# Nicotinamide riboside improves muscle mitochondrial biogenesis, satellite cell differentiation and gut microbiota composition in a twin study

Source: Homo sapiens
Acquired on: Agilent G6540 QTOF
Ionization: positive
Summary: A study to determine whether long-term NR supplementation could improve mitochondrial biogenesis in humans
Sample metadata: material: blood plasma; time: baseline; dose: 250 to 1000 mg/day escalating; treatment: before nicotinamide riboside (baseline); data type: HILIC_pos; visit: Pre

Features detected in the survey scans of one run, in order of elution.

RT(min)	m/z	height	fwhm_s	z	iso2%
4.96	556.442	1.2e3	6	-	-
4.96	218.919	7.8e2	8	-	-
4.96	193.142	5.1e2	9	-	-
4.96	145.985	4.4e2	14	-	-
4.97	496.421	1.2e3	53	-	-
4.97	488.871	1.0e3	12	-	-
4.97	242.222	4.8e2	13	-	-
4.98	352.898	9.9e2	8	-	-
4.98	414.269	4.3e2	9	-	-
4.98	546.829	4.0e2	6	-	-
4.99	424.363	1.5e3	49	-	-
4.99	707.494	6.9e2	12	-	-
4.99	227.171	5.6e2	5	-	-
4.99	559.513	5.1e2	4	-	-
4.99	265.116	4.5e2	3	-	-
4.99	422.884	4.0e2	3	-	-
4.99	615.480	3.9e2	7	-	-
5.00	216.923	1.8e3	10	-	-
5.00	336.313	7.3e2	6	-	-
5.00	311.311	6.2e2	6	-	-
5.00	276.195	5.4e2	4	-	-
5.00	223.156	4.5e2	6	-	-
5.01	527.434	7.3e2	37	-	-
5.01	435.322	5.7e2	12	-	-
5.01	513.419	4.4e2	14	-	-
5.01	171.149	4.3e2	6	-	-
5.02	364.342	1.0e3	18	-	-
5.02	382.381	9.6e2	10	-	-
5.02	360.324	8.0e2	4	-	-
5.02	377.325	7.2e2	25	-	-
5.02	484.948	6.7e2	4	-	-
5.02	244.111	5.0e2	4	-	-
5.02	409.374	4.5e2	4	-	-
5.03	280.987	2.3e3	5	-	-
5.03	348.974	1.2e3	6	-	-
5.03	470.997	1.0e3	3	-	-
5.03	439.382	7.4e2	28	-	-
5.03	600.468	6.7e2	29	-	-
5.03	538.983	6.0e2	3	-	-
5.03	453.396	5.3e2	12	-	-
5.03	155.118	4.4e2	9	-	-
5.03	560.967	4.3e2	4	-	-
5.03	416.964	3.8e2	4	-	-
5.04	259.005	2.0e3	4	-	-
5.04	851.013	6.2e2	2	-	-
5.04	492.980	6.0e2	3	-	-
5.04	424.991	5.9e2	3	-	-
5.04	266.222	5.0e2	40	-	-
5.04	322.286	4.9e2	16	-	-
5.04	644.494	4.6e2	16	-	-
5.05	381.028	1.8e3	2	-	-
5.05	396.038	1.4e3	2	-	-
5.05	1163.044	1.1e3	2	1	-
5.05	156.076	7.8e2	2	-	-
5.05	460.969	7.0e2	3	-	-
5.05	973.040	4.9e2	2	-	-
5.05	377.330	4.7e2	6	-	-
5.05	650.975	4.5e2	4	-	-
5.06	241.155	1.8e3	23	-	-
5.06	193.144	9.1e2	5	-	-
5.06	326.992	8.1e2	4	-	-
5.06	239.150	7.3e2	7	-	-
5.06	139.049	5.0e2	6	-	-
5.06	223.153	4.9e2	9	-	-
5.06	728.995	4.8e2	3	-	-
5.06	59.060	4.7e2	22	-	-
5.07	526.431	2.1e3	97	-	-
5.07	270.959	1.0e3	4	-	-
5.08	338.342	1.6e3	16	-	-
5.08	125.033	5.3e2	4	-	-
5.08	312.326	4.2e2	10	-	-
5.08	392.287	3.8e2	5	-	-
5.09	180.049	2.0e3	4	-	-
5.09	226.951	1.8e3	4	-	-
5.09	212.147	7.6e2	5	-	-
5.09	158.067	7.1e2	8	-	-
5.09	227.172	6.0e2	5	-	-
5.09	362.926	5.5e2	12	-	-
5.09	322.283	4.8e2	5	-	-
5.09	242.221	4.6e2	5	-	-
5.09	142.096	3.8e2	2	-	-
5.10	139.123	1.0e3	11	-	-
5.10	193.142	7.6e2	6	-	-
5.10	215.138	6.4e2	13	-	-
5.10	242.156	5.1e2	9	-	-
5.10	128.081	5.0e2	11	-	-
5.11	298.025	1.3e3	3	-	-
5.11	391.285	9.5e2	10	-	-
5.11	218.920	6.2e2	5	-	-
5.11	225.132	4.7e2	8	-	-
5.11	156.113	4.7e2	12	-	-
5.12	140.069	2.0e3	4	-	-
5.12	55.054	1.2e3	2	-	-
5.12	131.082	6.3e2	5	-	-
5.13	158.964	2.4e3	6	-	-
5.13	228.023	1.8e3	2	-	-
5.13	294.939	1.3e3	7	-	-
5.13	217.993	9.5e2	4	-	-
5.13	237.232	4.4e2	13	-	-
5.14	296.008	2.0e3	4	-	-
5.14	430.162	1.6e3	5	1	-
5.14	60.081	1.6e3	3	-	-
5.14	103.039	1.3e3	4	-	-
5.14	297.079	1.1e3	2	-	-
5.14	433.053	8.3e2	2	-	-
5.14	125.021	7.0e2	3	-	-
5.14	284.909	6.3e2	14	-	-
5.14	363.997	5.7e2	3	-	-
5.15	359.124	1.4e3	6	-	-
5.15	219.026	1.2e3	6	-	-
5.15	154.026	1.0e3	3	-	-
5.15	217.103	7.3e2	7	-	-
5.15	501.198	6.0e2	3	-	-
5.15	158.092	5.5e2	5	-	-
5.15	431.984	4.3e2	4	-	-
5.15	315.087	4.2e2	3	-	-
5.15	219.991	3.9e2	4	-	-
5.16	142.096	8.0e2	5	-	-
5.16	336.310	6.6e2	4	-	-
5.16	351.331	3.9e2	5	-	-
5.17	195.185	4.7e2	15	-	-
5.17	224.094	4.5e2	6	-	-
5.17	363.311	4.4e2	6	-	-
5.17	537.536	4.2e2	18	-	-
5.18	452.394	1.4e3	112	-	-
5.18	136.043	7.4e2	3	-	-
5.18	308.294	6.9e2	6	-	-
5.18	450.320	5.8e2	32	-	-
5.19	382.379	9.3e2	6	-	-
5.19	208.132	7.3e2	7	-	-
5.19	663.458	5.0e2	7	-	-
5.19	628.499	4.3e2	13	-	-
5.19	158.153	3.8e2	5	-	-
5.20	198.127	2.4e3	29	-	-
5.20	482.405	2.2e3	137	-	-
5.20	122.054	7.5e2	6	-	-
5.20	435.323	5.5e2	11	-	-
5.20	384.347	5.1e2	9	-	-
5.21	226.160	9.1e2	21	-	-
5.21	497.424	6.0e2	29	-	-
5.21	174.124	5.8e2	13	-	-
5.21	391.340	4.3e2	7	-	-
5.22	212.147	8.7e2	5	-	-
5.22	114.054	7.4e2	6	-	-
5.22	406.326	7.1e2	5	-	-
5.22	223.152	6.4e2	4	-	-
5.22	571.458	5.4e2	17	-	-
5.22	428.382	3.8e2	7	-	-
5.23	145.098	6.4e2	10	-	-
5.23	275.161	6.0e2	3	-	-
5.23	311.314	4.4e2	6	-	-
5.24	173.079	1.4e3	12	-	-
5.24	221.042	1.3e3	2	-	-
5.24	227.173	7.7e2	4	-	-
5.24	256.175	5.6e2	43	-	-
5.24	378.323	5.3e2	8	-	-
5.24	333.299	4.4e2	17	-	-
5.25	237.169	6.5e2	36	-	-
5.25	409.371	4.4e2	23	-	-
5.25	242.223	4.0e2	5	-	-
5.26	140.068	1.8e3	21	-	-
5.26	245.161	1.7e3	3	-	-
5.26	223.154	8.7e2	4	-	-
5.28	425.366	5.2e2	15	-	-
5.29	265.114	5.6e2	2	-	-
5.29	289.075	5.6e2	7	-	-
5.29	171.187	5.2e2	6	-	-
5.29	336.308	5.1e2	4	-	-
5.29	150.113	4.4e2	12	-	-
5.29	316.320	3.8e2	14	-	-
5.30	251.184	8.2e2	15	-	-
5.30	457.162	5.6e2	16	-	-
5.31	193.141	7.2e2	5	-	-
5.31	148.097	6.1e2	4	-	-
5.31	407.333	4.3e2	14	-	-
5.32	359.125	1.9e3	20	-	-
5.32	119.049	1.3e3	2	-	-
5.32	686.439	5.1e2	31	-	-
5.32	446.136	4.5e2	9	-	-
5.32	143.080	3.8e2	2	-	-
5.33	501.198	1.5e3	18	1	-
5.33	416.146	1.3e3	4	-	-
5.33	599.233	8.6e2	8	-	-
5.33	147.044	8.0e2	4	-	-
5.33	330.098	7.2e2	6	-	-
5.33	294.034	4.9e2	4	-	-
5.33	528.200	4.9e2	4	-	-
5.33	170.129	4.0e2	7	-	-
5.34	413.266	1.9e3	21	-	-
5.34	224.094	5.6e2	17	-	-
5.34	600.461	5.5e2	4	-	-
5.34	362.020	4.8e2	3	-	-
5.34	432.119	4.8e2	6	-	-
5.34	146.092	4.7e2	4	-	-
5.34	287.095	4.1e2	6	-	-
5.35	376.300	8.9e2	10	-	-
5.35	79.990	8.4e2	13	-	-
5.35	559.516	5.4e2	22	-	-
5.35	408.312	4.6e2	7	-	-
5.37	211.068	6.0e2	5	-	-
5.37	362.331	5.3e2	13	-	-
5.37	569.377	4.3e2	8	-	-
5.37	127.087	4.2e2	10	-	-
5.38	276.144	1.6e3	3	-	-
5.38	414.268	7.2e2	25	-	-
5.39	132.102	1.5e3	49	-	-
5.39	145.050	8.6e2	3	-	-
5.39	155.083	6.9e2	7	-	-
5.39	204.124	5.5e2	11	-	-
5.40	105.042	1.7e3	20	-	-
5.40	163.060	8.9e2	16	-	-
5.40	288.088	8.0e2	6	-	-
5.40	472.171	5.8e2	12	-	-
5.40	615.487	4.7e2	45	-	-
5.40	528.194	4.4e2	4	-	-
5.41	143.081	1.4e3	4	-	-
5.41	82.945	6.8e2	10	-	-
5.41	295.211	6.5e2	33	-	-
5.41	281.195	4.9e2	5	-	-
5.41	213.197	4.2e2	7	-	-
5.41	265.115	3.9e2	4	-	-
5.41	865.499	3.8e2	5	-	-
5.42	406.330	1.1e3	24	-	-
5.42	240.096	9.4e2	3	-	-
5.42	244.079	6.8e2	10	-	-
5.42	702.532	4.9e2	15	-	-
5.42	148.096	4.3e2	10	-	-
5.42	209.139	3.8e2	6	-	-
5.43	569.384	6.6e2	4	-	-
5.43	391.344	5.3e2	6	-	-
5.43	378.317	4.7e2	7	-	-
5.43	472.176	4.1e2	11	-	-
5.44	386.124	1.2e3	19	1	-
5.44	241.130	7.2e2	4	-	-
5.44	156.113	6.6e2	9	-	-
5.44	226.158	5.8e2	9	-	-
5.44	360.125	5.6e2	11	-	-
5.44	433.237	5.6e2	2	-	-
5.44	333.297	3.9e2	12	-	-
5.45	148.042	7.8e2	2	-	-
5.45	181.091	5.1e2	9	-	-
5.45	407.076	4.4e2	7	-	-
5.45	187.078	4.3e2	9	-	-
5.45	381.342	3.9e2	4	-	-
5.46	223.154	5.1e2	45	-	-
5.46	316.321	4.7e2	7	-	-
5.47	222.113	9.1e2	29	-	-
5.47	138.058	7.7e2	17	-	-
5.47	188.103	5.4e2	4	-	-
5.47	497.420	5.3e2	7	-	-
5.47	206.062	5.3e2	11	-	-
5.47	187.080	5.1e2	6	-	-
5.48	152.071	1.2e3	4	-	-
5.48	474.186	5.5e2	17	-	-
5.48	263.074	5.4e2	10	-	-
5.48	134.966	4.8e2	9	-	-
5.48	171.150	4.6e2	13	-	-
5.48	572.232	4.3e2	8	-	-
5.48	275.009	4.3e2	7	-	-
5.48	111.056	4.1e2	6	-	-
5.49	180.087	2.2e3	13	-	-
5.49	221.026	2.1e3	15	-	-
5.49	145.076	5.1e2	13	-	-
5.49	388.354	5.0e2	10	-	-
5.49	196.128	5.0e2	6	-	-
5.49	412.088	4.9e2	15	-	-
5.49	267.177	4.6e2	6	-	-
5.49	289.071	4.4e2	10	-	-
5.49	300.202	3.9e2	7	-	-
5.50	376.303	9.5e2	7	-	-
5.50	237.167	6.1e2	6	-	-
5.50	208.132	5.8e2	5	-	-
5.50	157.133	4.5e2	15	-	-
5.50	394.167	4.2e2	7	-	-
5.51	80.948	1.8e3	18	-	-
5.51	429.056	4.3e2	13	-	-
5.52	367.143	1.0e3	11	-	-
5.52	239.149	9.0e2	20	-	-
5.52	222.115	8.2e2	4	-	-
5.52	502.200	6.7e2	11	-	-
5.52	414.272	6.5e2	13	-	-
5.52	390.105	5.6e2	6	-	-
5.52	212.176	4.9e2	15	-	-
5.52	182.986	4.0e2	10	-	-
5.52	453.397	3.9e2	12	-	-
5.53	391.103	1.9e3	10	-	-
5.53	199.104	7.3e2	7	-	-
5.53	202.070	6.1e2	4	-	-
5.53	601.474	3.8e2	6	-	-
5.53	169.100	3.8e2	5	-	-
5.54	413.085	2.1e3	8	-	-
5.54	685.436	1.3e3	8	-	-
5.54	56.049	9.4e2	20	-	-
5.54	161.092	5.3e2	4	-	-
5.54	265.024	5.2e2	9	-	-
5.54	336.313	4.4e2	18	-	-
5.55	266.173	1.1e3	19	-	-
5.55	439.381	7.0e2	9	-	-
5.55	237.231	4.0e2	7	-	-
5.56	173.129	6.3e2	6	-	-
5.56	196.126	5.9e2	5	-	-
5.56	216.923	4.8e2	7	-	-
5.57	381.341	5.1e2	5	-	-
5.57	171.185	4.2e2	8	-	-
5.57	158.092	4.1e2	10	-	-
5.57	210.159	4.0e2	9	-	-
5.57	139.050	3.9e2	13	-	-
5.58	143.082	1.6e3	3	-	-
5.58	222.112	8.1e2	13	-	-
5.58	572.239	7.6e2	4	-	-
5.58	600.469	6.3e2	12	-	-
5.58	223.116	5.4e2	7	-	-
5.58	145.097	4.6e2	13	-	-
5.58	187.058	4.6e2	9	-	-
5.59	227.174	8.1e2	6	-	-
5.59	196.143	4.5e2	4	-	-
5.59	174.121	4.2e2	4	-	-
5.59	189.086	3.8e2	3	-	-
5.60	545.030	1.9e3	3	-	-
5.60	251.036	1.8e3	2	-	-
5.60	295.001	1.8e3	4	-	-
5.60	148.004	1.8e3	4	-	-
5.60	441.996	1.7e3	3	-	-
5.60	463.979	1.1e3	4	-	-
5.60	861.003	9.5e2	2	-	-
5.60	143.049	6.7e2	2	-	-
5.60	610.975	6.6e2	3	-	-
5.60	209.137	5.0e2	13	-	-
5.61	409.372	4.3e2	11	-	-
5.62	251.185	4.9e2	3	-	-
5.62	571.461	4.5e2	13	-	-
5.62	383.391	4.4e2	6	-	-
5.62	644.489	4.0e2	9	-	-
5.62	708.503	3.9e2	4	-	-
5.63	80.947	7.8e2	4	-	-
5.63	239.151	6.9e2	4	-	-
5.64	382.379	1.3e3	12	-	-
5.65	230.096	1.2e3	3	-	-
5.65	336.309	3.8e2	5	-	-
5.66	294.939	1.7e3	2	-	-
5.67	199.129	1.5e3	6	-	-
5.67	362.926	1.5e3	2	-	-
5.67	90.977	1.4e3	4	-	-
5.67	158.964	1.4e3	5	-	-
5.67	144.063	1.2e3	2	-	-
5.67	173.080	1.2e3	4	-	-
5.67	105.042	9.5e2	4	-	-
5.67	163.116	9.3e2	4	-	-
5.67	216.923	8.8e2	2	-	-
5.67	317.056	7.7e2	20	-	-
5.67	377.326	6.9e2	66	-	-
5.67	566.886	5.6e2	2	-	-
5.67	339.039	5.6e2	6	-	-
5.67	217.105	4.5e2	7	-	-
5.68	217.155	1.2e3	2	-	-
5.68	250.178	1.1e3	4	-	-
5.68	483.408	8.0e2	53	-	-
5.68	685.431	5.7e2	4	-	-
5.68	127.050	4.9e2	2	-	-
5.69	189.123	8.5e2	3	-	-
5.69	361.020	6.1e2	4	-	-
5.70	151.096	2.4e3	28	-	-
5.70	168.123	1.1e3	43	-	-
5.70	160.096	5.5e2	14	-	-
5.70	497.421	4.1e2	9	-	-
5.70	351.332	3.9e2	4	-	-
5.71	408.368	1.5e3	59	-	-
5.71	212.148	9.4e2	7	-	-
5.71	460.109	6.0e2	3	-	-
5.71	384.346	5.6e2	9	-	-
5.71	146.081	5.1e2	4	-	-
5.71	436.340	4.8e2	12	-	-
5.71	114.054	4.2e2	6	-	-
5.71	134.965	3.8e2	4	-	-
5.72	784.527	9.3e2	4	1	-
5.73	139.123	1.1e3	13	-	-
5.73	150.112	6.2e2	15	-	-
5.73	469.392	6.0e2	25	-	-
5.73	923.015	5.5e2	7	-	-
5.74	56.049	1.3e3	5	-	-
5.74	333.299	7.3e2	7	-	-
5.74	103.050	5.7e2	13	-	-
5.74	224.176	4.1e2	4	-	-
5.75	512.416	1.2e3	27	-	-
5.75	336.315	4.7e2	8	-	-
5.75	111.055	4.6e2	3	-	-
5.75	702.533	4.0e2	16	-	-
5.75	309.228	4.0e2	2	-	-
5.75	127.086	3.9e2	10	-	-
5.75	708.501	3.8e2	11	-	-
5.76	203.140	1.1e3	2	-	-
5.76	227.174	9.7e2	9	-	-
5.76	148.097	8.2e2	4	-	-
5.76	226.160	8.0e2	4	-	-
5.76	237.232	4.4e2	15	-	-
5.76	242.220	3.8e2	9	-	-
5.78	136.049	2.3e3	2	-	-
5.78	114.066	2.1e3	2	-	-
5.78	249.157	1.8e3	2	-	-
5.78	170.034	1.3e3	2	-	-
